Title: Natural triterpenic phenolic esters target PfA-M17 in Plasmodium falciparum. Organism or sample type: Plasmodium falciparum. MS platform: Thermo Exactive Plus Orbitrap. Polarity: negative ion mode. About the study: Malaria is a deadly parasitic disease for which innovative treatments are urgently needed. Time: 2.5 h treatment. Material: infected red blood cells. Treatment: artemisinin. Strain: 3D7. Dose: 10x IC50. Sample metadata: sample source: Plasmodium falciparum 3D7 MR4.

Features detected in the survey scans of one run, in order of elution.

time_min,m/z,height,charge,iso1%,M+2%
1.70,271.021,6.5e5,1,9,-
1.71,211.000,9.0e5,1,5,-
1.71,280.076,7.3e5,1,11,-
1.73,128.071,1.5e6,-,-,-
1.73,96.969,8.4e5,-,-,-
1.77,156.990,2.2e6,-,-,-
1.78,210.074,1.0e6,1,9,-
1.80,128.071,4.5e6,-,-,-
1.82,223.019,3.8e6,1,7,1
1.82,156.990,2.3e6,1,5,8
1.83,305.022,1.2e6,1,8,-
1.86,116.928,1.1e6,-,-,-
1.88,174.956,7.9e5,-,-,-
1.89,96.969,8.8e5,-,-,-
1.90,168.066,1.5e6,1,9,-
1.93,178.972,4.4e5,-,-,-
1.97,116.928,1.3e6,-,-,-
1.99,96.969,9.0e5,-,-,-
2.00,148.043,2.2e6,1,2,-
2.05,116.928,1.4e6,-,-,-
2.05,174.956,8.5e5,-,-,-
2.06,230.046,2.9e6,1,8,4
2.06,312.049,4.5e5,1,9,5
2.09,96.969,8.8e5,-,-,-
2.12,149.046,5.2e5,-,-,-
2.14,335.088,6.9e5,1,12,4
2.16,116.928,1.4e6,-,-,-
2.17,96.969,1.0e6,-,-,-
2.18,269.080,4.2e5,1,9,5
2.20,96.969,9.6e5,-,-,-
2.24,116.928,1.5e6,-,-,-
2.28,409.098,4.9e5,-,-,-
2.29,387.116,2.8e6,1,14,-
2.29,116.928,1.5e6,-,-,-
2.44,201.025,5.6e5,1,8,14
2.46,155.001,7.8e5,-,-,-
2.48,96.969,1.0e6,-,-,-
2.48,130.087,5.8e5,-,-,-
2.52,131.090,1.2e6,-,-,-
2.53,333.048,4.9e5,1,13,-
2.57,116.928,1.7e6,-,-,-
2.57,188.045,4.1e5,-,-,-
2.58,212.089,4.5e6,1,9,1
2.58,226.074,1.0e6,1,6,4
2.58,96.969,9.5e5,-,-,-
2.58,228.063,5.1e5,-,-,-
2.58,155.001,4.7e5,-,-,-
2.59,283.163,3.1e6,1,15,-
2.59,261.181,1.0e6,1,13,-
2.59,192.104,4.1e5,-,-,-
2.61,174.956,1.1e6,-,-,-
2.64,228.063,4.1e5,1,11,5
2.65,87.045,4.3e6,-,-,-
2.69,203.066,4.0e5,1,7,-
2.70,116.928,1.5e6,-,-,-
2.71,155.001,6.7e5,-,-,-
2.72,96.969,9.4e5,-,-,-
2.72,223.019,7.0e5,1,7,-
2.72,156.990,5.8e5,-,-,-
2.72,119.034,4.2e5,-,-,-
2.73,150.041,6.3e5,1,7,-
2.77,96.969,9.3e5,-,-,-
2.78,141.016,4.5e6,-,-,-
2.79,283.163,2.5e6,1,15,1
2.79,174.956,7.9e5,-,-,-
2.79,228.063,4.2e5,-,-,-
2.80,261.181,1.2e6,1,14,-
2.80,226.074,1.0e6,1,7,4
2.81,119.034,4.3e5,-,-,-
2.81,262.068,4.1e5,-,-,-
2.83,116.928,1.7e6,-,-,-
2.83,333.142,9.7e5,1,17,-
2.84,189.051,2.3e6,1,6,1
2.84,311.160,9.4e5,1,18,2
2.86,361.139,8.3e5,1,21,6
2.86,383.121,7.8e5,1,18,-
2.86,276.053,4.4e5,1,11,4
2.89,141.016,4.3e6,-,-,-
2.89,262.068,1.2e6,1,11,1
2.90,87.045,4.4e6,-,-,-
2.93,116.928,1.7e6,-,-,-
2.95,87.045,4.3e6,-,-,-
2.95,135.031,1.2e6,-,-,-
2.97,87.045,4.5e6,-,-,-
2.97,156.990,4.7e5,-,-,-
2.98,87.045,4.4e6,-,-,-
3.00,116.928,1.7e6,-,-,-
3.01,87.045,4.6e6,-,-,-
3.04,136.034,8.7e5,1,2,-
3.04,119.034,4.8e5,-,-,-
3.05,217.033,1.4e6,1,8,1
3.05,293.050,4.2e5,1,12,-
3.14,87.045,4.6e6,-,-,-
3.14,155.001,7.4e5,1,3,5
3.15,217.002,1.9e6,-,-,-
3.15,146.045,1.6e6,-,-,-
3.15,96.969,9.3e5,-,-,-
3.15,223.019,7.0e5,-,-,-
3.15,201.025,5.6e5,-,-,-
3.20,147.048,1.8e6,-,-,-
3.21,250.030,4.4e5,1,6,-
3.22,228.048,2.1e6,1,8,2
3.22,102.056,5.6e5,-,-,-
3.22,160.935,5.3e5,-,-,-
3.23,168.027,8.7e5,1,5,-
3.24,337.062,5.7e5,1,12,-
3.26,147.042,5.3e5,-,-,-
3.28,96.969,5.2e5,-,-,-
3.29,116.928,1.8e6,-,-,-
3.29,174.956,7.4e5,-,-,-
3.29,146.036,6.5e5,-,-,-
3.29,130.087,4.1e5,-,-,-
3.30,146.053,6.7e5,-,-,-
3.31,245.970,7.0e5,1,7,-
3.31,146.054,4.5e5,1,12,-
3.32,102.056,2.0e6,1,4,-
3.33,129.038,7.9e5,1,14,-
3.34,244.021,1.2e6,-,-,-
3.34,245.970,7.0e5,1,7,-
3.36,102.056,1.7e6,-,-,-
3.37,119.034,4.5e5,-,-,-
3.38,129.038,7.8e5,-,-,-
3.38,146.032,7.2e5,-,-,-
3.39,87.045,4.1e6,-,-,-
3.40,373.208,7.6e5,1,20,-
3.40,168.027,4.4e5,-,-,-
3.42,87.045,3.9e6,-,-,-
3.43,174.956,7.8e5,-,-,-
3.43,146.057,6.8e5,-,-,-
3.43,146.094,4.6e5,1,8,-
3.44,146.058,5.0e5,-,-,-
3.45,87.045,4.0e6,-,-,-
3.45,146.093,4.2e5,1,9,-
3.45,119.034,4.1e5,-,-,-
3.46,168.027,6.1e5,-,-,-
3.47,87.045,3.9e6,-,-,-
3.47,229.082,2.0e6,1,11,1
3.47,174.956,7.4e5,-,-,-
3.48,119.034,4.3e5,-,-,-
3.51,141.016,2.6e6,-,-,-
3.52,116.928,1.4e6,-,-,-
3.54,87.045,3.7e6,-,-,-
3.55,244.013,4.0e5,1,9,-
3.56,228.048,2.1e6,1,8,1
3.56,168.027,8.8e5,1,5,-
3.60,87.045,3.9e6,-,-,-
3.60,141.016,3.4e6,-,-,-
3.60,128.035,2.1e6,-,-,-
3.61,250.030,4.0e5,-,-,-
3.62,87.045,4.0e6,-,-,-
3.64,87.045,4.2e6,-,-,-
3.64,96.969,7.3e5,-,-,-
3.65,141.016,4.2e6,-,-,-
3.68,87.045,4.1e6,-,-,-
3.70,96.969,7.7e5,-,-,-
3.78,217.002,2.2e6,-,-,-
3.78,96.969,8.5e5,-,-,-
3.78,201.025,6.1e5,1,7,15
3.79,223.019,6.4e5,1,7,-
3.81,87.045,4.6e6,-,-,-
3.83,155.001,8.1e5,-,-,-
3.83,132.030,6.6e5,-,-,-
3.85,119.034,4.3e5,-,-,-
3.88,116.928,1.1e6,-,-,-
3.88,382.172,5.6e5,1,18,-
3.89,250.092,4.6e5,1,9,-
3.90,87.045,4.3e6,-,-,-
3.90,137.040,7.7e5,-,-,-
3.90,88.040,5.4e5,-,-,-
3.94,88.040,1.3e6,-,-,-
3.97,214.032,1.8e6,1,7,2
3.97,134.034,4.6e5,1,5,-
3.98,88.040,2.0e6,-,-,-
4.01,88.040,2.5e6,1,5,-
4.01,114.019,6.0e5,-,-,-
4.01,292.059,5.6e5,-,-,-
4.01,230.006,4.1e5,1,6,-
4.02,87.045,3.9e6,-,-,-
4.02,115.003,1.7e6,-,-,-
4.02,119.034,4.1e5,-,-,-
4.04,87.045,4.0e6,-,-,-
4.04,137.040,3.7e6,-,-,-
4.05,132.027,7.0e5,1,4,-
4.06,287.048,3.9e6,1,9,-
4.06,88.040,2.8e6,-,-,-
4.06,115.003,1.9e6,1,5,2
4.06,265.066,7.9e5,1,11,-
4.06,114.019,6.2e5,1,5,-
4.08,96.969,4.8e5,-,-,-
4.09,141.016,2.1e6,-,-,-
4.11,132.032,1.3e6,-,-,-
4.11,132.032,7.2e5,-,-,-
4.14,87.045,3.6e6,-,-,-
4.16,214.032,1.8e6,-,-,-
4.16,134.034,4.4e5,-,-,-
4.17,174.956,6.9e5,-,-,-
4.18,141.016,2.8e6,-,-,-
4.22,87.045,3.9e6,-,-,-
4.23,171.040,7.2e5,1,7,-
4.25,116.928,9.6e5,-,-,-
4.25,189.051,5.5e5,1,8,-
4.26,146.045,7.3e5,-,-,-
4.29,87.045,4.2e6,-,-,-
4.32,87.045,4.2e6,-,-,-
4.33,174.956,6.5e5,-,-,-
4.37,116.928,9.7e5,-,-,-
4.38,174.956,6.3e5,1,1,-
4.40,87.045,4.4e6,-,-,-
4.41,246.072,2.3e6,1,9,1
4.41,228.062,7.6e5,1,10,1
4.44,141.016,4.5e6,-,-,-
4.45,96.969,9.1e5,-,-,-
4.48,87.045,4.6e6,-,-,-
4.51,87.045,4.5e6,-,-,-
4.52,96.969,9.1e5,-,-,-
4.53,116.928,9.4e5,-,-,-
4.57,87.045,4.5e6,-,-,-
4.59,87.045,4.5e6,-,-,-
4.59,201.025,5.9e5,-,-,-
4.61,96.969,8.8e5,-,-,-
4.63,132.030,1.4e6,-,-,-
4.65,87.045,4.4e6,-,-,-
4.67,360.115,6.4e5,1,15,-
4.68,174.956,5.8e5,-,-,-
4.70,87.045,4.6e6,-,-,-
4.70,116.928,9.0e5,-,-,-
4.70,201.025,6.3e5,-,-,-
4.73,96.969,9.3e5,-,-,-
4.75,119.034,4.5e5,-,-,-
4.81,96.969,8.9e5,-,-,-
4.83,174.956,5.7e5,-,-,-
4.84,116.928,9.3e5,-,-,-
4.92,233.077,6.0e5,1,9,-
4.98,96.969,9.3e5,-,-,-
4.98,116.928,9.2e5,-,-,-
5.06,217.002,2.9e6,1,7,-
5.10,287.888,4.3e5,-,-,-
5.13,174.956,6.5e5,-,-,-
5.14,201.025,7.9e5,1,13,-
5.16,333.058,8.1e5,1,10,-
5.27,418.831,5.9e5,-,-,-
5.27,299.005,4.2e5,-,-,-
5.30,174.956,6.2e5,-,-,-
5.34,290.098,9.5e5,1,12,-
5.37,192.033,4.0e5,-,-,-
5.39,258.037,1.0e6,1,7,-
5.40,323.013,4.5e5,1,9,-
5.42,272.088,1.1e6,1,12,1
5.49,223.019,7.4e5,-,-,-
5.57,547.119,1.7e6,1,17,4
5.69,179.055,3.4e6,1,7,1
5.72,141.016,4.4e6,-,-,-
5.73,447.061,4.7e5,1,13,-
5.77,277.053,1.8e6,1,9,2
5.77,391.108,7.9e5,1,16,3
5.81,135.029,1.3e6,1,4,-
5.84,135.029,1.3e6,1,4,-
5.87,174.956,6.0e5,-,-,-
5.90,176.056,5.5e5,1,8,-
5.94,267.071,1.1e6,1,11,-
5.97,249.977,5.9e5,-,-,-
5.98,247.092,1.8e6,1,11,1
6.01,232.974,8.6e5,-,-,-
6.05,87.045,3.9e6,-,-,-
6.07,141.016,4.2e6,-,-,-
6.09,116.928,7.5e5,-,-,-
6.10,87.045,4.3e6,-,-,-
6.10,96.969,7.2e5,-,-,-
6.13,164.071,1.9e6,-,-,-
6.13,155.001,8.2e5,-,-,-
6.15,87.045,4.2e6,-,-,-
6.17,141.016,4.2e6,-,-,-
6.19,87.045,3.9e6,-,-,-
6.21,87.045,4.1e6,-,-,-
6.25,165.074,2.5e6,1,5,1
6.26,246.074,1.5e6,-,-,-
6.32,87.045,4.1e6,-,-,-
6.37,87.045,4.3e6,-,-,-
6.40,87.045,4.4e6,-,-,-
6.42,141.016,4.3e6,-,-,-
6.42,96.969,6.1e5,-,-,-
6.43,267.072,9.6e5,1,13,-
6.46,87.045,4.5e6,-,-,-
6.46,467.033,9.0e5,-,-,-
6.47,119.034,5.0e5,-,-,-
6.50,195.050,9.6e5,-,-,-
6.52,232.974,6.7e5,-,-,-
6.53,87.045,4.4e6,-,-,-
6.59,96.969,6.1e5,-,-,-
6.70,141.016,4.5e6,-,-,-
6.79,96.969,8.1e5,-,-,-
6.84,141.016,4.4e6,-,-,-
6.85,96.969,2.4e6,-,-,-
6.86,158.118,8.9e5,1,9,-
6.88,96.969,4.4e6,-,-,-
6.88,274.201,4.9e5,1,17,-
6.92,160.935,7.2e5,-,-,-
6.93,206.085,1.8e6,1,8,5
6.95,247.092,2.2e6,1,11,2
6.96,178.972,2.5e6,1,3,1
6.96,174.946,7.5e5,-,-,-
6.97,122.965,7.2e5,-,-,-
6.97,98.973,5.7e5,-,-,-
6.98,139.980,5.1e5,-,-,-
6.98,130.943,4.2e5,-,-,-
6.99,216.927,1.7e6,-,-,-
7.00,314.904,1.1e6,-,-,-
7.00,345.069,9.7e5,1,12,-
7.00,220.942,8.5e5,-,-,-
7.00,195.050,5.8e5,1,8,9
7.01,196.894,1.2e6,-,-,-
7.02,116.928,1.2e6,-,-,-
7.03,304.114,1.1e6,1,13,-
7.04,141.016,1.3e6,-,-,-
7.04,158.924,4.6e5,-,-,-
7.05,176.056,6.2e5,-,-,-
7.05,402.090,6.1e5,1,14,-
7.07,156.990,1.7e6,-,-,-
7.07,292.913,7.1e5,-,-,-
7.08,116.928,1.4e6,-,-,-
7.08,96.995,8.7e5,-,-,-
7.08,96.942,4.5e5,-,-,-
7.09,194.940,1.5e6,-,-,-
7.09,194.870,5.6e5,-,-,-
7.10,156.990,2.1e6,-,-,-
7.10,178.939,8.4e5,-,-,-
7.10,194.962,4.1e5,-,-,-
7.12,194.909,4.0e5,3,33,-
7.12,156.990,2.8e6,-,-,-
7.12,178.939,1.1e6,-,-,-
7.12,122.965,1.1e6,-,-,-
7.12,194.965,8.2e5,-,-,-
7.12,194.924,5.2e5,-,-,-
7.12,194.973,4.2e5,-,-,-
7.13,194.942,2.3e6,-,-,-
7.13,176.932,6.1e5,-,-,-
7.13,194.966,6.0e5,-,-,-
7.13,176.931,5.2e5,-,-,-
7.14,195.019,7.2e5,-,-,-
7.14,194.872,4.6e5,-,-,-
7.14,194.970,4.1e5,-,-,-
7.15,294.926,4.2e6,-,-,-
7.15,194.871,7.2e5,-,-,-
7.16,156.990,3.5e6,-,-,-
7.16,139.979,1.1e6,-,-,-
7.18,96.964,1.9e6,-,-,-
7.18,96.979,1.1e6,-,-,-
7.18,158.925,9.9e5,-,-,-
7.19,96.976,1.8e6,-,-,-
7.19,96.996,1.6e6,-,-,-
7.19,96.963,1.3e6,-,-,-
7.19,96.956,9.4e5,-,-,-
7.19,97.973,7.2e5,-,-,-
7.19,490.879,5.0e5,-,-,-
7.19,96.944,4.6e5,-,-,-
7.20,178.939,1.1e6,-,-,-
7.20,132.946,7.3e5,-,-,-
7.21,156.990,3.1e6,1,4,-
7.21,684.828,1.6e6,-,-,-
7.21,392.903,1.5e6,-,-,-
7.21,245.042,8.7e5,-,-,-
7.21,176.938,5.8e5,-,-,-
7.21,194.558,4.2e5,-,-,-
7.22,292.914,1.3e6,-,-,-
7.22,292.929,1.1e6,-,-,-
7.23,195.949,1.0e6,-,-,-
7.23,194.953,6.7e5,-,-,-
7.23,398.884,4.7e5,-,-,-
7.23,194.907,4.5e5,-,-,-
7.24,194.928,4.6e5,-,-,-
7.24,194.961,4.1e5,-,-,-
7.25,194.950,2.3e6,-,-,-
7.25,220.942,1.4e6,-,-,-
7.25,178.939,1.2e6,-,-,-
7.25,119.034,1.1e6,-,-,-
7.25,293.926,7.2e5,-,-,-
7.25,176.939,5.6e5,-,-,-
7.25,194.917,4.3e5,-,-,-
7.26,496.861,5.7e5,-,-,-
7.27,122.965,1.4e6,-,-,-
7.27,139.980,1.2e6,-,-,-
7.27,176.931,5.9e5,-,-,-
7.28,292.915,1.1e6,-,-,-
7.28,194.965,5.3e5,-,-,-
7.28,300.908,4.6e5,-,-,-
7.29,194.936,5.0e5,-,-,-
7.30,194.910,4.7e5,-,-,-
7.30,194.962,4.0e5,-,-,-
7.32,178.939,7.5e5,-,-,-
7.33,122.965,1.2e6,-,-,-
7.33,510.857,6.9e5,-,-,-
7.33,89.024,6.0e5,-,-,-
7.33,194.925,4.0e5,-,-,-
7.34,412.880,1.1e6,-,-,-
7.34,116.928,1.1e6,-,-,-
7.34,166.972,4.0e5,-,-,-
7.35,141.016,1.4e6,-,-,-
7.35,132.946,5.0e5,-,-,-
7.36,177.040,4.3e5,-,-,-
7.37,89.024,7.3e5,-,-,-
